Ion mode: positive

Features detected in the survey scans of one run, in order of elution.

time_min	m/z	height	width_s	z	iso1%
9.26	124.971	4.1e0	4	-	-
9.28	201.010	2.4e1	15	-	-
9.28	185.984	1.2e1	3	-	-
9.28	303.874	9.0e0	6	-	-
9.29	100.510	2.0e1	6	-	-
9.29	139.986	2.2e1	3	-	-
9.29	102.033	6.1e0	4	-	-
9.29	117.933	5.1e0	5	-	-
9.30	129.958	5.1e0	4	-	-
9.31	159.974	1.2e1	5	-	-
9.31	100.014	9.1e0	10	-	-
9.31	114.971	8.1e0	5	-	-
9.31	101.014	5.1e0	7	-	-
9.33	125.966	3.0e0	6	-	-
9.34	141.005	6.1e0	3	-	-
9.34	155.003	2.6e1	4	-	-
9.34	158.006	1.2e1	6	-	-
9.35	182.987	2.7e1	7	-	-
9.35	143.960	1.7e1	4	-	-
9.35	467.274	5.8e0	3	-	-
9.36	128.956	4.3e1	12	-	-
9.37	185.995	1.3e1	5	-	-
9.37	147.966	5.1e0	5	-	-
9.37	100.960	4.1e0	8	-	-
9.39	171.987	7.1e0	5	-	-
9.40	126.960	7.1e0	5	-	-
9.40	101.512	4.9e0	3	-	-
9.40	112.516	7.1e0	3	-	-
9.41	228.276	1.0e1	4	-	-
9.41	169.977	9.1e0	3	-	-
9.42	102.129	5.7e0	5	-	-
9.43	115.969	2.0e1	6	-	-
9.43	156.965	6.9e0	5	-	-
9.43	408.791	4.1e0	4	-	-
9.44	144.984	4.1e0	3	-	-
9.45	184.989	1.7e1	4	-	-
9.45	159.978	9.1e0	6	-	-
9.45	117.959	6.1e0	3	-	-
9.45	130.011	6.1e0	4	-	-
9.45	100.954	3.0e0	3	-	-
9.47	102.094	1.3e1	7	-	-
9.48	149.952	7.1e0	6	-	-
9.48	100.010	5.1e0	8	-	-
9.49	111.521	1.7e1	20	-	-
9.49	199.989	4.1e0	4	-	-
9.50	130.970	3.8e1	36	-	-
9.50	113.017	9.1e0	4	-	-
9.50	260.882	5.1e0	2	-	-
9.50	393.277	5.1e0	4	-	-
9.50	110.521	4.1e0	10	-	-
9.51	143.961	1.4e1	7	-	-
9.51	112.520	9.1e0	4	-	-
9.51	158.005	1.4e1	3	-	-
9.51	102.096	1.3e1	5	-	-
9.51	114.018	4.1e0	3	-	-
9.51	275.883	4.1e0	4	-	-
9.53	101.073	9.1e0	7	-	-
9.53	114.073	3.0e0	5	-	-
9.56	144.989	7.1e0	9	-	-
9.56	337.278	6.1e0	5	-	-
9.57	140.962	5.1e0	5	-	-
9.57	101.012	4.1e0	4	-	-
9.57	116.974	4.1e0	6	-	-
9.59	102.035	4.8e0	4	-	-
9.60	111.986	2.2e1	7	-	-
9.60	184.990	1.7e1	5	-	-
9.61	143.965	1.8e1	10	-	-
9.61	111.524	1.2e1	5	-	-
9.61	158.007	1.2e1	7	-	-
9.62	113.017	1.0e1	7	-	-
9.64	185.985	9.6e0	5	-	-
9.64	114.978	7.6e0	5	-	-
9.65	182.981	2.5e1	20	-	-
9.66	117.956	1.1e1	5	-	-
9.66	149.958	7.1e0	7	-	-
9.67	112.956	6.1e0	5	-	-
9.71	128.954	3.9e1	18	-	-
9.71	154.996	3.1e1	7	-	-
9.71	223.997	4.1e0	5	-	-
9.71	182.186	4.1e0	7	-	-
9.72	186.960	3.3e1	15	-	-
9.72	143.960	1.8e1	5	-	-
9.74	165.989	5.1e0	4	-	-
9.74	153.013	4.1e0	8	-	-
9.75	115.968	1.5e1	5	-	-
9.75	138.981	7.1e0	4	-	-
9.77	110.020	3.1e1	21	-	-
9.77	183.083	1.3e1	4	-	-
9.77	112.514	1.3e1	4	-	-
9.78	111.523	1.3e1	3	-	-
9.78	158.002	1.7e1	8	-	-
9.80	241.893	1.4e1	5	-	-
9.80	156.973	9.1e0	5	-	-
9.80	102.015	5.1e0	3	-	-
9.80	129.034	3.0e0	4	-	-
9.81	124.963	4.1e0	4	-	-
9.82	184.988	1.9e1	7	-	-
9.82	145.930	8.4e0	6	-	-
9.82	149.027	5.1e0	3	-	-
9.82	147.956	4.1e0	5	-	-
